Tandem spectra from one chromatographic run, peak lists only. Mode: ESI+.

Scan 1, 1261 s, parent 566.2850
345.1478:19 347.1529:7 362.1622:11 363.1546:32 364.1554:8 377.1756:44 378.1776:100 379.1818:24 508.2116:13 564.2701:8

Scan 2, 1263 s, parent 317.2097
98.0556:29 105.0727:33 121.0974:27 261.1796:30 267.1592:32 279.2310:68 280.2209:47 299.1701:65 300.1922:38 315.1800:100

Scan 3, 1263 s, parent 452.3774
105.0693:6 109.1022:11 363.3101:14 365.3203:14 381.3183:17 383.3352:100 384.3408:14 397.3049:7 399.3175:8 417.3423:22

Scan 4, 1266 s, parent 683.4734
289.2577:53 313.1896:35 314.1797:44 319.1820:23 331.2041:100 332.1856:11 353.2897:20 375.2842:15 435.3128:16 680.4673:11

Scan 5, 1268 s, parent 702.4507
289.2550:100 290.2575:21 333.2088:6 375.2892:14 417.3051:6 435.3145:87 436.3228:23 492.2986:10 539.3652:17 540.3671:7

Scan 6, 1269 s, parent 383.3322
105.0683:8 109.1003:4 119.0838:3 279.2027:3 295.2363:3 349.2751:6 365.3253:100 366.3225:30 367.3010:16 381.3005:6

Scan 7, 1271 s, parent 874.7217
350.3004:48 366.3297:57 367.3071:89 368.3038:97 385.3147:63 386.3120:58 438.3633:77 439.3653:100 858.6896:52 859.6937:65

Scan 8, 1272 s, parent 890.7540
365.3319:55 366.3278:100 367.3343:85 383.3411:55 384.3169:35 391.1808:34 454.4006:38 459.3262:50 473.3145:45 582.2261:30

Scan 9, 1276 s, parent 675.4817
95.0807:28 267.2695:41 314.2822:30 327.1936:26 331.2850:27 332.2868:27 335.2190:100 351.1867:34 367.2878:28 673.3926:29

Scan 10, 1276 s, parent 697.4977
319.1868:59 320.1877:18 335.2179:100 336.2212:28 337.2771:28 355.3044:41 362.1492:55 385.3358:33 386.2946:29 683.2462:21

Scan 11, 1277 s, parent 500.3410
108.0444:47 109.0457:7 126.0550:21 315.1842:10 316.1629:3 464.3127:8 465.2995:3 482.3321:16 498.3649:6 500.3418:100

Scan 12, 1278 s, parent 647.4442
295.2271:2 333.2035:9 335.2223:100 336.2243:18 337.2363:17 338.2346:4 355.2675:4 373.2783:3

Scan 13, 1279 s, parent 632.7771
95.0838:27 267.2710:20 281.2514:44 317.2133:27 335.2311:100 336.2203:38 337.2365:74 339.2471:72 355.2698:29 630.3879:59

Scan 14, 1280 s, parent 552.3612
132.0829:33 174.1319:65 335.2107:27 347.2476:85 348.2546:26 375.2344:31 496.2598:37 536.3231:30 550.3490:73 552.3554:100

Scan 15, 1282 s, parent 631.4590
133.0837:23 267.2592:49 309.1951:38 317.2052:60 335.2209:100 337.2355:54 339.2373:78 441.2693:24 459.2923:25 629.3705:34

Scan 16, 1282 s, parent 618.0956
267.2667:100 321.2323:55 327.1835:59 330.1209:54 335.2171:67 355.2453:74 407.2543:71 425.2670:70 615.3826:91 616.3728:84

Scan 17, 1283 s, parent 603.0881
95.0825:65 101.0607:70 267.2751:83 333.1896:55 335.2185:64 354.2080:69 459.2510:53 485.2903:65 584.2843:54 601.3966:100

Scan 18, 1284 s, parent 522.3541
132.0765:68 174.1297:65 303.1501:65 347.2343:60 349.2266:99 441.2936:54 443.2948:53 469.3353:67 504.3114:92 520.3414:100

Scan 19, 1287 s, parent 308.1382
100.0799:52 105.0673:39 106.0672:26 156.1442:100 262.1467:23 264.1293:31 275.1930:39 291.1963:40 293.2033:86 306.2502:36

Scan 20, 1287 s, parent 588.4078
267.2632:49 317.2118:25 353.2204:32 359.1808:27 385.1833:29 386.1738:31 397.2562:28 415.2418:100 416.2328:30 586.3259:26

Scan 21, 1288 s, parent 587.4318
95.0873:34 267.2649:100 268.2727:34 309.1913:41 355.3168:46 371.2337:48 415.2302:93 441.2608:33 485.2965:36 564.3552:33

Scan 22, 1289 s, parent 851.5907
335.2157:100 337.2500:53 379.2783:63 391.2441:73 393.2302:47 399.3629:50 540.3530:54 542.3146:92 543.3078:69 559.1918:53

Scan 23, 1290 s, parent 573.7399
293.2099:48 327.2005:52 353.2151:47 369.2273:70 385.2126:51 459.3182:51 539.3353:100 556.3157:49 557.3184:52 571.3696:86

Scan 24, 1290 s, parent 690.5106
335.2211:58 361.2230:38 377.2105:29 379.2269:27 381.2224:30 395.2498:29 673.4771:44 674.4654:35 688.4062:28 690.5105:100

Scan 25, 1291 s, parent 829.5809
109.1107:46 132.0849:51 267.2381:46 315.1867:46 333.1993:52 342.2319:50 355.3259:100 379.1848:59 519.2048:54 541.3207:71

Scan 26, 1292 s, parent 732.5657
291.2162:35 296.2373:20 335.2243:100 349.2599:40 351.1948:23 407.2980:29 465.3480:30 715.5068:87 716.5210:47 730.5204:21

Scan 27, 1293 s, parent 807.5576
95.0814:58 267.2622:75 311.2964:50 335.2149:100 355.3004:43 363.3058:67 371.2451:82 441.2901:60 496.2407:47 497.2036:48

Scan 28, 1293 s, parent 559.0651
291.1885:31 317.1879:32 336.2214:33 369.1988:40 371.2372:35 415.2506:41 541.3958:95 542.3859:53 556.3108:35 557.3018:100

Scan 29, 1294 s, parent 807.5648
109.1021:65 123.1200:48 267.2614:32 314.1541:35 335.2231:100 336.2177:41 353.2352:35 482.3015:34 485.2939:41 544.3306:33

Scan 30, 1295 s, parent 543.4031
95.0847:36 267.2674:100 309.1836:46 311.2886:56 353.2143:73 371.2495:60 398.2401:35 459.2937:34 529.3097:35 541.2903:95

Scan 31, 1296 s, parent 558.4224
309.1816:13 317.2205:13 335.2291:15 371.2430:14 415.2666:21 421.3445:21 541.4055:100 542.4124:19 556.3649:14 558.4270:67

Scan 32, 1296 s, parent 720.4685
279.1410:70 291.2249:38 317.2087:32 335.2268:33 409.2644:35 413.2355:39 483.3633:43 703.4435:100 704.4379:39 718.4762:37

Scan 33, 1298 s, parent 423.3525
102.0089:3 285.2115:12 318.2743:3 341.2749:78 342.2767:15 343.2748:3 363.3371:3 369.2798:7 421.3514:5 423.3565:100

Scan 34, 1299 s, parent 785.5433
95.0813:69 133.0916:72 267.2709:61 309.1860:58 311.3022:62 312.2984:62 339.2363:70 399.3532:100 421.3401:80 448.2526:61

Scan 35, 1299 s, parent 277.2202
91.0493:64 95.0055:44 118.0632:100 123.1172:47 126.0655:57 144.0844:90 145.0909:65 249.2236:66 260.1162:75 275.2148:47

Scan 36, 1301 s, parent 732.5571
117.0998:5 291.2211:14 349.2647:13 407.2971:12 421.3476:24 422.3506:5 465.3427:5 715.5258:29 716.5337:10 732.5511:100

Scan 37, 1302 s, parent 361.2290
273.1220:6 275.1182:13 288.1405:9 289.1339:6 303.1542:10 305.1674:80 306.1689:15 346.2044:6 359.3735:27 361.2309:100

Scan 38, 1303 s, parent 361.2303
273.1182:6 275.1186:15 288.1418:6 289.1421:5 303.1530:9 305.1669:67 306.1700:13 346.2083:4 359.3714:24 361.2299:100

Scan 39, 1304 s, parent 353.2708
91.0528:8 93.0727:4 95.0798:6 261.2223:22 296.2176:6 324.3270:100 335.2724:10 337.2416:4 338.3441:18 351.2047:5

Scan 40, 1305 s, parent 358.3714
273.1306:1 275.1233:2 288.1362:1 289.1256:1 303.1528:1 305.1659:7 325.3239:3 340.3566:2 356.3519:2 358.3715:100

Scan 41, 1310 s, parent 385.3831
324.3291:100 325.3294:19 326.3305:2 385.3807:17

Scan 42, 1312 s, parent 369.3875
324.3291:48 325.3306:10 326.3331:1 367.2446:2 369.3874:100

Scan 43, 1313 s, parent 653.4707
95.0816:22 133.0903:27 267.2705:100 268.2715:16 309.1944:25 311.2964:32 313.2759:45 331.2915:30 353.2256:26 355.3265:30

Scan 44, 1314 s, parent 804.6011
109.0972:9 367.2630:12 463.3368:8 469.3303:10 517.1146:13 751.5588:19 752.5568:23 769.5511:11 788.6152:12 804.5991:100

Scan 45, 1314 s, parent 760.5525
273.2064:9 314.3431:7 320.2527:12 367.2428:5 465.2761:7 471.3268:7 707.5518:5 743.5494:7 758.5114:9 760.5565:100

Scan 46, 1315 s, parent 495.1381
103.0528:3 105.0692:4 107.0510:4 117.0668:3 131.0524:2 137.0622:3 266.1175:4 309.1484:17 310.1505:3 495.1399:100

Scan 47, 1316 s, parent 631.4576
95.0848:31 133.0875:45 267.2735:100 268.2637:29 309.1949:36 311.2984:42 320.2590:39 333.1992:30 353.2159:44 397.2567:29

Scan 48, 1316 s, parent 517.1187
301.1460:4 316.1048:3 330.1178:3 331.1337:52 332.1310:4 335.2036:3 357.2896:4 462.2068:3 515.3428:3 517.1182:100

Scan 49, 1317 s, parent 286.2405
95.0839:3 104.0911:3 117.0589:3 121.0274:2 132.1295:2 208.1540:2 268.2244:17 269.2248:3 282.1707:2 284.3322:100

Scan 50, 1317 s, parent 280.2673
93.0581:45 95.0815:84 97.0919:49 100.0772:100 107.0828:51 109.0966:94 114.0900:91 121.0421:61 121.0913:54 263.2510:81

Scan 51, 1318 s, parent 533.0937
95.0826:28 109.1021:27 261.2206:93 335.2572:32 340.2643:31 353.2668:100 354.2736:33 480.2562:33 531.3376:41 533.1002:35

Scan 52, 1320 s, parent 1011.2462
302.1309:3 330.1271:3 331.1353:21 332.1302:6 517.1204:100 518.1237:38 519.1264:14 520.1265:3

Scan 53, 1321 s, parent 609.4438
95.0840:26 109.1043:38 133.0893:44 265.1645:31 267.2681:100 268.2736:21 309.2026:22 315.2014:23 397.2423:39 591.3674:26

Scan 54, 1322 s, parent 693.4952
174.1336:5 314.3323:3 319.1764:4 333.1950:3 345.2068:3 347.2503:100 348.2516:28 349.2610:4 691.4321:3 693.4918:55

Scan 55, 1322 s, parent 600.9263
316.2079:13 320.2377:21 333.2177:25 334.2251:14 357.2799:13 383.2838:77 384.2898:36 401.2951:100 402.2951:57 599.3914:22

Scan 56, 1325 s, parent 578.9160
267.2621:54 269.1354:37 291.1971:100 309.2535:65 313.1816:96 353.1899:38 546.3046:53 563.2997:49 576.3441:93 577.3558:90

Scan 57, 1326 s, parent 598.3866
291.1871:13 331.2107:21 333.2053:24 355.2712:10 383.2834:70 384.2746:13 401.2912:100 402.2873:27 565.3997:21 596.3603:11

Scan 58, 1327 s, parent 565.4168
95.0829:27 133.0874:34 267.2699:100 268.2699:33 309.1908:38 311.3010:19 327.1989:19 397.2370:16 503.3198:26 563.3284:19

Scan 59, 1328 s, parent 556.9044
267.2775:9 291.1898:100 334.1779:10 347.1218:14 501.2166:11 502.2419:10 528.3237:8 536.3572:9 554.4102:21 555.3441:27

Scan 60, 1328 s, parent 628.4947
311.2990:21 327.2012:52 331.2072:28 359.2173:21 361.2209:19 575.4511:100 576.4601:30 593.4696:36 611.4776:27 626.3271:23

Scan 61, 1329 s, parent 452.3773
105.0721:5 313.2650:4 315.1959:4 363.3109:4 381.3207:100 382.3192:19 399.3314:28 400.3246:9 401.3181:3 450.2746:5

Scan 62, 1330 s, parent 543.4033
95.0812:24 109.0990:39 133.0919:25 267.2684:100 268.2739:20 309.1884:30 311.2952:23 353.2220:28 397.2509:22 503.3112:31

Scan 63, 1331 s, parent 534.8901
267.2652:39 291.1732:33 292.2269:40 353.2574:36 354.2707:45 476.2715:42 500.3353:34 520.3102:31 532.3352:64 533.3300:100

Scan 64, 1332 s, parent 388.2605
121.0728:5 275.2142:72 276.2114:8 303.2085:100 304.2097:23 324.3248:6 325.3279:16 371.2516:6 386.2740:6 386.3690:9

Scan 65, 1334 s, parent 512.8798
277.2107:66 291.2006:73 369.1580:61 377.2281:48 439.3149:44 455.2111:45 459.2433:57 498.3127:81 510.3008:51 511.3226:100

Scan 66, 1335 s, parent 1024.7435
95.0847:2 131.0687:2 133.0836:3 267.2694:2 311.3018:2 971.6943:4 989.7214:4 1007.7238:3 1008.7027:3 1024.7407:100

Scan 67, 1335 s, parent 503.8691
119.0978:37 291.1868:40 292.1765:36 317.2017:42 361.2219:30 468.3499:82 469.3370:30 486.3464:30 501.3647:67 502.3044:100

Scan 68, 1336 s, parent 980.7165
133.0910:8 485.3318:7 548.3025:8 680.4000:9 946.6752:8 947.6687:7 963.6691:8 964.6784:15 965.7363:15 980.7221:100

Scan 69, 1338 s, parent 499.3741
95.0831:60 133.0956:63 267.2675:100 268.2713:48 286.1277:35 313.1750:32 319.2177:31 371.2695:35 459.2825:41 497.3750:32

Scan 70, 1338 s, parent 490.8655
265.1277:74 317.1843:68 335.1929:92 376.2209:57 413.3019:100 414.3136:55 437.2963:77 439.3305:56 455.3216:84 489.2854:61

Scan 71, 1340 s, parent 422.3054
106.0853:100 325.2792:20 326.2654:9 368.3197:69 369.3124:22 386.3280:98 387.3240:20 404.2944:33 406.2882:20 420.3788:16

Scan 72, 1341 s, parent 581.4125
291.1536:46 327.2057:45 335.2375:75 347.2019:46 371.2306:54 446.2665:50 563.3176:48 564.3339:64 566.3165:77 579.3846:100

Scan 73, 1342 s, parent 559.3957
95.0958:39 109.1103:33 333.1556:34 353.2223:55 355.2504:41 371.2404:78 383.2484:44 489.3020:100 503.2816:42 557.3440:96

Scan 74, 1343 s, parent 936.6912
267.2643:61 337.2407:41 357.2178:43 486.1587:54 510.3097:46 568.2636:50 627.3428:100 627.4563:61 729.3673:57 921.6807:46

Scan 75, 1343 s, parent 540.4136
115.0713:33 309.1847:35 327.1887:35 351.1880:37 459.2832:31 488.2753:32 489.3002:100 523.3968:80 525.3756:31 538.3356:97

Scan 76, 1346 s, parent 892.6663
95.0829:100 309.1849:49 319.0251:46 383.2896:84 423.1896:46 428.1981:53 528.3176:46 547.4658:46 858.6178:90 876.6018:57

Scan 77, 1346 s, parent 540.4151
107.1027:30 115.0740:33 133.0935:32 331.2313:31 357.2010:28 397.2524:26 523.3780:100 524.3592:32 537.2915:26 538.3002:70

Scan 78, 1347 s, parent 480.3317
105.0689:42 110.0622:43 118.0605:61 132.0795:100 174.1265:85 307.1317:43 339.2914:85 429.3383:66 445.2801:38 478.3222:73

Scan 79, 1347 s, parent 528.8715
105.0675:5 107.0856:3 337.2538:7 355.2673:3 441.2638:3 459.2954:100 460.3023:27 477.3075:16 478.3071:5 527.3312:4

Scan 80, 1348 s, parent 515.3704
105.0688:10 309.1970:16 327.2048:12 337.2548:19 353.2207:11 459.2945:100 460.2968:42 477.2870:9 513.3115:38 515.3651:12

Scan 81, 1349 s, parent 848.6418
355.3108:17 409.1900:18 418.3503:18 426.3442:16 796.5705:16 813.5876:22 814.6259:75 815.5994:28 832.6019:34 848.6342:100

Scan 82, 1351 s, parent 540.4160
99.0779:41 115.0848:23 273.2116:25 307.2347:22 309.2377:43 321.1786:19 357.2102:44 450.1920:19 523.3817:100 538.3434:32

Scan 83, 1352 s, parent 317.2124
101.1173:2 132.0366:2 268.1878:3 271.2027:3 272.2203:2 281.2219:2 283.1902:3 301.1999:6 304.1502:2 317.2113:100

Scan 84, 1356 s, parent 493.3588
309.1893:95 317.2018:54 353.2154:80 371.2445:51 439.2779:56 443.3122:100 457.3160:55 459.2754:48 461.3218:55 491.2930:50

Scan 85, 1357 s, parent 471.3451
91.0501:27 98.9772:43 133.0911:69 285.0697:30 309.1847:54 319.2200:30 343.1928:29 415.2563:59 459.2855:100 469.3253:50

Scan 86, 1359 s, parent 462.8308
120.0490:59 283.1655:74 301.2148:57 305.1826:71 331.2031:53 379.2803:64 382.2401:51 399.0777:62 425.3253:55 461.3225:100

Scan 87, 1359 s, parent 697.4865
296.1634:11 313.1889:26 314.1799:30 331.2053:100 332.1993:17 357.2994:11 367.2950:9 495.3461:9 695.4035:10 697.4827:19

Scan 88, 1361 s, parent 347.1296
107.0574:26 262.1526:31 273.1415:35 291.1559:37 301.2462:100 303.1734:46 328.0897:68 329.1941:43 345.2005:47 345.3225:26

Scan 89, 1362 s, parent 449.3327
133.0921:33 309.1950:27 353.2097:35 381.3161:100 395.3042:53 396.2900:27 397.2843:26 399.3259:25 415.2640:29 447.3810:27

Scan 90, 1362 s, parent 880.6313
400.2047:35 432.2151:46 463.2716:34 475.3408:36 501.2865:35 558.3535:38 569.3387:38 820.5344:38 864.6663:78 865.5887:100

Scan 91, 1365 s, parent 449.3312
133.0830:48 309.1801:41 353.2156:60 381.3213:43 395.2864:41 396.2875:41 412.3603:100 413.3454:50 415.2560:40 447.3002:44

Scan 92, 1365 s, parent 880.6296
318.2440:45 319.2439:32 349.2482:32 422.2037:32 475.1449:28 475.2684:45 589.2875:69 613.2100:36 864.5826:40 865.6039:100

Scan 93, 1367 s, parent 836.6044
335.2032:3 541.3401:4 544.2990:3 679.4491:4 680.4210:5 819.5840:13 820.5809:29 821.5947:10 822.6096:4 836.6029:100

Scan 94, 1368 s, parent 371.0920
158.1006:23 291.0883:7 307.1198:8 324.3266:51 325.3302:9 329.1725:5 335.2646:6 369.1694:6 369.3836:100 371.0899:17

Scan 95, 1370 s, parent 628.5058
297.2567:11 318.2429:38 319.1972:12 327.2033:11 335.2198:100 336.2249:18 575.4626:14 576.4567:8 593.4711:23 628.5002:9

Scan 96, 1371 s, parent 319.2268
132.1195:34 275.2175:36 277.2067:39 277.3302:30 278.2311:30 297.2071:39 301.2430:46 302.2402:41 303.1814:30 317.2022:100

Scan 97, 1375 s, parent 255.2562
130.1620:100 131.1641:25 156.1434:11

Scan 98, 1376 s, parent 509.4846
130.1621:100 131.1641:14 156.1421:6 255.2513:18 256.2520:5

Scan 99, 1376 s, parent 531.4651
277.2266:100 278.2301:15 318.2538:11 319.2565:2

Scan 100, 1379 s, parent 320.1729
116.0533:50 172.1176:10 262.1265:8 277.2260:100 278.2225:34 279.2198:5 302.1636:60 303.1534:14 304.1601:13 318.2429:38

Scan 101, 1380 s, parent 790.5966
291.2195:8 349.2616:15 441.2776:8 539.3251:27 603.5366:16 773.5652:12 774.5734:12 775.5541:40 776.5677:13 790.5978:100

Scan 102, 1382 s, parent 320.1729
116.0554:41 130.0636:5 172.1118:11 277.2302:66 278.2324:27 302.1628:100 303.1659:21 304.1673:17 318.2445:16 320.1731:56

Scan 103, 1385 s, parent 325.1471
100.1102:13 105.0344:100 107.0577:14 115.0353:53 178.0811:32 179.0863:21 251.0965:19 289.2256:14 305.1513:16 309.1864:19

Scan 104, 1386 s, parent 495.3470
95.0787:46 267.2622:53 313.1920:100 438.2468:94 439.2467:69 443.3199:46 460.3387:56 465.2412:45 478.2876:57 493.2981:77

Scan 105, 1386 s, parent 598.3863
97.0268:10 346.1848:5 347.1317:20 348.1415:4 383.2779:38 384.2824:16 401.2963:100 402.2949:25 403.2843:5 596.3399:9

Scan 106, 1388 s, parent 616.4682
291.2460:35 309.1984:8 371.2301:8 415.2607:9 459.2844:59 460.2811:12 599.4437:66 600.4537:26 601.4404:7 616.4690:100

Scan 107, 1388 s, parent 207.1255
89.0304:25 94.0564:29 97.0686:33 103.0557:100 105.0671:54 106.0669:27 127.0432:19 135.0783:34 149.1306:20 177.0916:32

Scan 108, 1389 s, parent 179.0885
91.0679:32 93.1317:10 97.0743:35 102.0422:29 103.0613:30 105.0951:10 106.0711:53 115.0439:35 121.0682:100

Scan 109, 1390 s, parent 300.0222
108.0013:18 109.0155:5 123.0134:6 135.0163:17 166.9913:4 167.9894:3 240.0030:3 268.0027:6 298.3402:19 300.0207:100

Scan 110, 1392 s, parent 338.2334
107.0897:4 275.1986:10 287.2011:4 291.2483:44 292.2485:19 294.2086:5 319.2215:4 320.2575:6 336.2296:4 338.2361:100

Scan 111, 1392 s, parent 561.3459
121.0961:2 289.2642:3 291.2437:6 292.2534:3 345.2083:2 396.3274:6 501.2516:2 558.3597:3 559.3430:4 561.3444:100

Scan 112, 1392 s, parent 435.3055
106.0507:29 109.1170:38 277.1964:52 291.2443:100 295.2328:59 316.1833:28 346.1653:36 353.1285:70 373.2852:31 433.2925:46

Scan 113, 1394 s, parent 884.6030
94.0766:89 100.1125:95 367.0211:79 392.1595:77 398.1476:81 422.2187:88 457.2207:100 465.2064:86 479.3163:81 571.3753:82

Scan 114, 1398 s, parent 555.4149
109.1003:23 289.2483:100 291.2387:56 338.2736:24 371.2394:37 521.4026:25 536.3561:29 539.4159:39 553.2348:40 553.3223:37

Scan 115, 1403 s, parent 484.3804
110.0607:44 111.0618:3 133.0874:10 283.1761:10 327.2041:100 328.2036:15 329.2068:3 467.3617:29 468.3630:8 469.3645:2

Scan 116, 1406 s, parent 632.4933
106.0872:11 316.2867:40 317.2115:100 318.2165:23 319.2166:3 338.2689:30 339.2733:6

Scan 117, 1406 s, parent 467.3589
96.0420:100 283.1909:21 299.0745:16 327.2026:28 403.2393:14 413.3286:19 434.3072:28 450.2678:32 452.3149:59 465.2664:38

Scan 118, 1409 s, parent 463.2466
298.2816:19 299.0597:15 348.1908:19 355.0610:18 415.1836:15 417.2597:24 427.2903:18 445.3365:15 447.2669:22 461.2888:100

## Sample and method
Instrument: micrOTOF-Q II
Study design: Marine bacterial isolates were grown in A1 liquid medium and extracted with ethyl acetate for molecular networking. The runs cover different isolates plus a medium control.
Preparation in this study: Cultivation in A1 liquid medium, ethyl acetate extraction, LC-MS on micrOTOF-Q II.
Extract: ethyl acetate
Medium: A1 liquid medium
Run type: medium control
Material: culture extract
Study: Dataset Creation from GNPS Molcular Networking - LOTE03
